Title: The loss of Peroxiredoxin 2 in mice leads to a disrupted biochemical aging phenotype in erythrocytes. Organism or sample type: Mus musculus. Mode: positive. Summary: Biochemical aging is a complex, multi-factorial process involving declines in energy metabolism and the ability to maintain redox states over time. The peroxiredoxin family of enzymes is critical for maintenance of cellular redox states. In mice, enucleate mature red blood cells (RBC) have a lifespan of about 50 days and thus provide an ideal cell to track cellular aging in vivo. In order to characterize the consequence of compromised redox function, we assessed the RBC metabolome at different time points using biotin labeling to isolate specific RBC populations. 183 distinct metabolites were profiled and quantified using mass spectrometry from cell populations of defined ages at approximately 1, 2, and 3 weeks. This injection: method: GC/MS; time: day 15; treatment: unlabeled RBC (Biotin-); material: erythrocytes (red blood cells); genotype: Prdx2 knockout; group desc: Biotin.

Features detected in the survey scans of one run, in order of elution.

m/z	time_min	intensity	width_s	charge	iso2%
163.0	15.41	8.1e4	3	-	-
197.2	15.42	7.7e4	4	-	-
279.4	15.42	6.7e4	5	-	-
96.9	15.43	8.5e4	4	-	-
146.1	15.43	1.1e5	1	-	-
96.4	15.44	1.1e5	1	-	-
95.4	15.44	1.0e5	5	-	-
131.1	15.44	9.5e4	10	-	-
115.1	15.44	6.6e4	3	-	-
217.2	15.44	6.4e4	2	-	-
280.2	15.45	1.2e5	1	-	-
146.3	15.45	1.1e5	2	-	-
489.1	15.45	7.8e4	1	-	-
80.9	15.45	6.7e4	2	-	-
190.3	15.46	7.8e4	5	-	-
104.8	15.46	7.5e4	1	-	-
253.2	15.46	7.1e4	6	-	-
340.2	15.46	8.8e4	3	-	-
134.1	15.46	8.6e4	8	-	-
149.1	15.47	1.3e5	3	-	-
197.0	15.47	9.3e4	3	-	-
202.9	15.47	7.8e4	5	-	-
357.1	15.47	7.1e4	4	-	-
179.0	15.48	8.1e4	2	-	-
204.2	15.48	9.3e4	3	-	-
268.0	15.48	9.2e4	1	-	-
430.0	15.48	1.1e5	4	-	-
210.2	15.48	8.5e4	1	-	-
145.6	15.48	6.7e4	2	-	-
72.3	15.49	2.8e5	5	-	-
204.6	15.49	9.7e4	2	-	-
132.1	15.49	7.3e4	5	-	-
269.2	15.50	9.0e4	5	-	-
324.4	15.50	6.9e4	4	-	-
430.9	15.50	7.6e4	2	-	-
415.1	15.51	1.2e5	2	-	-
280.3	15.51	1.0e5	2	-	-
135.1	15.52	1.4e5	3	-	-
431.2	15.52	1.0e5	3	1	-
323.1	15.52	6.4e4	3	-	-
